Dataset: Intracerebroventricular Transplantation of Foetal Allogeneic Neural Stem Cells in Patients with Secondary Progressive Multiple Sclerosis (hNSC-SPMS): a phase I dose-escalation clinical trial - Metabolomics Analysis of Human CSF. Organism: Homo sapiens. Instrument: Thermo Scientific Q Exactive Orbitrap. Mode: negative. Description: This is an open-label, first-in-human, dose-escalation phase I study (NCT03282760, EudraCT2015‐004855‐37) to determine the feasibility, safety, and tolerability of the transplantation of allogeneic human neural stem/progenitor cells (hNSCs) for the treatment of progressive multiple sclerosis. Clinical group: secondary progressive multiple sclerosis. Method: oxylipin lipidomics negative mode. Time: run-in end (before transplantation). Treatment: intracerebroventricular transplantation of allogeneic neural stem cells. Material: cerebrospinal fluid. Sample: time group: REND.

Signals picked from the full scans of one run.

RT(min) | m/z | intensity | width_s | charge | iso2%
3.46 | 584.1389 | 3.1e4 | 18 | - | -
3.46 | 223.6807 | 6.0e4 | 2 | - | -
3.46 | 224.6744 | 4.4e4 | 2 | - | -
3.46 | 137.0232 | 4.2e4 | 5 | - | -
3.46 | 127.8690 | 4.1e4 | 11 | - | -
3.46 | 161.0122 | 3.3e4 | 5 | - | -
3.46 | 191.9460 | 3.1e4 | 9 | - | -
3.46 | 366.9215 | 3.0e4 | 6 | - | -
3.46 | 165.0659 | 2.9e4 | 54 | - | -
3.46 | 114.9350 | 2.9e4 | 13 | - | -
3.46 | 136.8913 | 2.8e4 | 13 | - | -
3.46 | 154.0499 | 2.8e4 | 18 | - | -
3.46 | 213.0760 | 2.7e4 | 10 | - | -
3.46 | 195.1134 | 2.6e4 | 25 | - | -
3.46 | 178.9481 | 2.3e4 | 5 | - | -
3.46 | 154.9951 | 2.2e4 | 3 | - | -
3.47 | 102.9474 | 6.4e4 | 12 | - | -
3.47 | 242.9426 | 6.2e4 | 9 | - | -
3.47 | 336.0251 | 6.1e4 | 3 | - | -
3.47 | 215.1284 | 4.7e4 | 3 | - | -
3.47 | 434.9649 | 3.8e4 | 4 | - | -
3.47 | 178.9196 | 3.7e4 | 11 | - | -
3.47 | 145.9407 | 3.0e4 | 4 | - | -
3.47 | 388.0053 | 2.9e4 | 1 | - | -
3.47 | 144.0655 | 2.9e4 | 22 | - | -
3.47 | 210.9497 | 2.7e4 | 9 | - | -
3.47 | 158.0812 | 2.4e4 | 6 | - | -
3.47 | 113.0594 | 2.2e4 | 3 | - | -
3.47 | 494.1099 | 2.0e5 | 3 | 1 | 20
3.47 | 160.8917 | 7.6e4 | 25 | - | -
3.47 | 137.0708 | 6.9e4 | 26 | - | -
3.47 | 208.9531 | 4.8e4 | 7 | - | -
3.47 | 325.9963 | 4.5e4 | 2 | - | -
3.47 | 571.1115 | 4.5e4 | 17 | - | -
3.47 | 112.0391 | 4.2e4 | 16 | - | -
3.47 | 131.0336 | 4.1e4 | 29 | - | -
3.47 | 530.0866 | 3.6e4 | 3 | - | -
3.47 | 327.9929 | 3.3e4 | 2 | - | -
3.47 | 299.1862 | 2.8e4 | 7 | - | -
3.47 | 345.9586 | 2.8e4 | 5 | - | -
3.47 | 194.9235 | 2.5e4 | 19 | - | -
3.47 | 147.0553 | 2.3e4 | 33 | - | -
3.47 | 392.0776 | 2.3e4 | 3 | - | -
3.48 | 346.0541 | 2.1e5 | 3 | 1 | -
3.48 | 498.0935 | 7.1e4 | 25 | - | -
3.48 | 125.0708 | 5.6e4 | 25 | - | -
3.48 | 199.9405 | 4.9e4 | 19 | - | -
3.48 | 143.0451 | 4.4e4 | 57 | - | -
3.48 | 182.0816 | 3.7e4 | 17 | - | -
3.48 | 424.9365 | 3.2e4 | 4 | - | -
3.48 | 744.1408 | 2.9e4 | 11 | - | -
3.48 | 240.9109 | 2.6e4 | 10 | - | -
3.48 | 152.9775 | 4.0e4 | 12 | - | -
3.48 | 171.0655 | 3.5e4 | 29 | - | -
3.48 | 206.9723 | 3.5e4 | 11 | - | -
3.48 | 130.9824 | 3.1e4 | 16 | - | -
3.48 | 148.9486 | 2.4e4 | 5 | - | -
3.49 | 283.1919 | 6.2e4 | 7 | - | -
3.49 | 125.8719 | 5.9e4 | 13 | - | -
3.49 | 102.9322 | 3.0e4 | 8 | - | -
3.49 | 155.0704 | 2.7e4 | 41 | - | -
3.49 | 122.8929 | 2.5e4 | 12 | - | -
3.50 | 146.9375 | 1.6e5 | 13 | - | -
3.50 | 146.9223 | 8.3e4 | 4 | - | -
3.50 | 247.1698 | 6.6e4 | 3 | - | -
3.50 | 164.8945 | 4.3e4 | 24 | - | -
3.50 | 157.0496 | 3.9e4 | 25 | - | -
3.50 | 162.8381 | 3.0e4 | 11 | - | -
3.50 | 180.8989 | 3.0e4 | 12 | - | -
3.50 | 303.9887 | 1.2e5 | 21 | - | -
3.50 | 187.1333 | 1.1e5 | 11 | - | -
3.50 | 171.0191 | 4.3e4 | 56 | - | -
3.50 | 255.1219 | 2.4e4 | 4 | - | -
3.51 | 270.2076 | 2.8e5 | 2 | 1 | -
3.51 | 373.0451 | 1.8e5 | 3 | 1 | 18
3.51 | 172.8293 | 3.4e4 | 13 | - | -
3.51 | 179.0705 | 2.6e4 | 33 | - | -
3.51 | 145.9297 | 6.2e4 | 15 | - | -
3.51 | 264.0298 | 3.5e4 | 15 | - | -
3.51 | 653.1515 | 2.7e4 | 2 | - | -
3.51 | 245.9834 | 2.6e4 | 11 | - | -
3.52 | 207.9310 | 4.9e4 | 15 | - | -
3.52 | 188.9486 | 3.8e4 | 12 | - | -
3.52 | 202.1078 | 2.5e4 | 26 | - | -
3.52 | 205.9881 | 3.0e4 | 14 | - | -
3.52 | 236.9120 | 2.5e4 | 18 | - | -
3.52 | 171.9461 | 2.2e4 | 15 | - | -
3.52 | 125.0595 | 2.2e4 | 14 | - | -
3.53 | 178.9768 | 1.0e5 | 15 | - | -
3.53 | 224.1653 | 9.1e4 | 2 | - | -
3.53 | 180.9725 | 8.7e4 | 18 | - | -
3.54 | 235.9258 | 8.4e4 | 16 | - | -
3.54 | 239.9032 | 5.5e4 | 12 | - | -
3.54 | 193.9259 | 3.6e4 | 20 | - | -
3.54 | 221.9828 | 3.6e4 | 16 | - | -
3.54 | 232.9878 | 3.0e4 | 10 | - | -
3.54 | 419.0508 | 2.6e4 | 5 | - | -
3.54 | 142.0498 | 2.3e4 | 53 | - | -
3.54 | 222.6793 | 1.9e5 | 2 | - | -
3.54 | 289.9368 | 1.5e5 | 21 | - | -
3.54 | 279.9081 | 4.6e4 | 14 | - | -
3.54 | 318.2650 | 3.6e4 | 2 | - | -
3.54 | 136.8934 | 3.2e4 | 14 | - | -
3.54 | 255.1344 | 2.6e4 | 5 | - | -
3.54 | 357.9242 | 2.6e4 | 11 | - | -
3.54 | 129.0181 | 2.4e4 | 20 | - | -
3.54 | 247.9626 | 2.4e4 | 10 | - | -
3.55 | 156.8938 | 6.8e4 | 25 | - | -
3.55 | 159.8929 | 6.8e4 | 25 | - | -
3.55 | 209.1176 | 2.3e4 | 6 | - | -
3.55 | 135.0552 | 2.2e4 | 29 | - | -
3.55 | 515.1216 | 1.2e5 | 2 | 1 | -
3.55 | 235.9441 | 8.1e4 | 11 | - | -
3.55 | 146.9820 | 8.0e4 | 32 | - | -
3.55 | 222.6842 | 7.8e4 | 2 | - | -
3.55 | 144.9223 | 3.5e4 | 19 | - | -
3.55 | 505.0935 | 3.2e4 | 2 | - | -
3.55 | 329.1969 | 3.1e4 | 2 | - | -
3.55 | 179.9355 | 2.9e4 | 10 | - | -
3.55 | 225.9149 | 2.8e4 | 9 | - | -
3.55 | 661.9979 | 2.3e4 | 7 | - | -
3.56 | 149.9358 | 5.6e4 | 20 | - | -
3.56 | 148.9791 | 3.5e4 | 31 | - | -
3.56 | 431.2647 | 3.4e4 | 2 | - | -
3.56 | 127.0388 | 3.1e4 | 5 | - | -
3.56 | 136.9087 | 2.7e4 | 12 | - | -
3.56 | 595.1212 | 2.4e4 | 21 | - | -
3.56 | 249.9780 | 3.2e5 | 16 | 1 | -
3.56 | 191.1072 | 4.7e4 | 4 | - | -
3.56 | 253.9549 | 3.9e4 | 14 | - | -
3.56 | 181.8967 | 2.4e4 | 11 | - | -
3.57 | 459.2028 | 8.1e4 | 2 | - | -
3.57 | 118.9254 | 3.8e4 | 4 | - | -
3.57 | 309.1707 | 2.6e4 | 3 | - | -
3.58 | 195.1384 | 1.1e5 | 2 | - | -
3.58 | 211.1333 | 5.6e4 | 6 | - | -
3.58 | 573.1091 | 2.8e4 | 23 | - | -
3.58 | 608.0372 | 2.6e4 | 2 | - | -
3.58 | 572.1122 | 2.5e4 | 17 | - | -
3.58 | 441.9198 | 2.2e4 | 3 | - | -
3.58 | 227.0040 | 3.2e5 | 4 | - | -
3.58 | 351.0345 | 2.0e5 | 4 | 1 | 46
3.58 | 103.9189 | 4.4e4 | 15 | - | -
3.58 | 413.9745 | 3.2e4 | 4 | - | -
3.58 | 273.0981 | 2.3e4 | 26 | - | -
3.59 | 229.1802 | 4.8e4 | 4 | - | -
3.59 | 292.9951 | 3.3e4 | 5 | - | -
3.59 | 439.9227 | 3.0e4 | 3 | - | -
3.59 | 405.9429 | 3.0e4 | 3 | - | -
3.59 | 223.1699 | 2.3e4 | 10 | - | -
3.60 | 315.0580 | 1.1e5 | 4 | - | -
3.60 | 162.8925 | 9.8e4 | 25 | - | -
3.60 | 403.9459 | 4.7e4 | 4 | - | -
3.60 | 243.0178 | 3.5e4 | 2 | - | -
3.60 | 208.9757 | 2.3e4 | 4 | - | -
3.60 | 281.9499 | 2.2e4 | 1 | - | -
3.61 | 361.0635 | 4.9e4 | 4 | - | -
3.61 | 249.1532 | 4.4e4 | 13 | - | -
3.61 | 267.1605 | 4.4e4 | 12 | - | -
3.61 | 405.0899 | 3.1e4 | 4 | - | -
3.61 | 601.3231 | 1.5e5 | 3 | 1 | -
3.61 | 161.8931 | 4.2e4 | 28 | - | -
3.61 | 209.1541 | 3.3e4 | 5 | - | -
3.61 | 213.1131 | 2.9e4 | 28 | - | -
3.61 | 289.0691 | 2.8e4 | 6 | - | -
3.61 | 172.9571 | 2.2e4 | 20 | - | -
3.62 | 221.0817 | 2.3e5 | 6 | 1 | -
3.62 | 449.1505 | 4.1e4 | 2 | - | -
3.62 | 161.9612 | 2.5e4 | 18 | - | -
3.62 | 223.3760 | 1.9e5 | 4 | 1 | 11
3.62 | 325.2496 | 5.3e4 | 3 | - | -
3.62 | 223.1333 | 3.4e4 | 4 | - | -
3.63 | 445.2961 | 2.2e5 | 2 | 1 | -
3.63 | 222.6836 | 1.0e5 | 3 | - | -
3.63 | 239.4458 | 9.3e4 | 4 | - | -
3.63 | 238.6773 | 5.0e4 | 3 | - | -
3.63 | 419.0509 | 4.5e4 | 3 | - | -
3.63 | 427.0321 | 3.7e4 | 2 | - | -
3.63 | 267.0723 | 2.8e4 | 18 | - | -
3.63 | 513.2832 | 2.4e4 | 1 | - | -
3.64 | 243.1238 | 2.3e4 | 20 | - | -
3.64 | 160.9977 | 2.2e4 | 28 | - | -
3.65 | 167.0192 | 1.6e5 | 3 | - | -
3.65 | 187.0969 | 1.3e5 | 23 | - | -
3.65 | 287.0619 | 6.9e4 | 2 | - | -
3.65 | 150.0118 | 4.8e4 | 3 | - | -
3.65 | 150.9877 | 3.8e4 | 3 | - | -
3.65 | 286.0643 | 8.3e4 | 2 | - | -
3.65 | 146.9223 | 6.3e4 | 23 | - | -
3.65 | 225.1127 | 5.4e4 | 3 | - | -
3.65 | 269.1312 | 4.4e4 | 5 | - | -
3.65 | 307.1167 | 4.2e4 | 2 | - | -
3.65 | 251.1288 | 2.4e4 | 3 | - | -
3.66 | 239.1285 | 2.3e5 | 3 | 1 | -
3.66 | 583.2565 | 2.6e4 | 2 | - | -
3.67 | 311.0630 | 3.5e4 | 4 | - | -
3.68 | 329.1971 | 4.2e4 | 3 | - | -
3.69 | 451.0224 | 3.8e4 | 2 | - | -
3.69 | 297.1168 | 2.4e4 | 2 | - | -
3.70 | 116.9196 | 3.9e4 | 47 | - | -
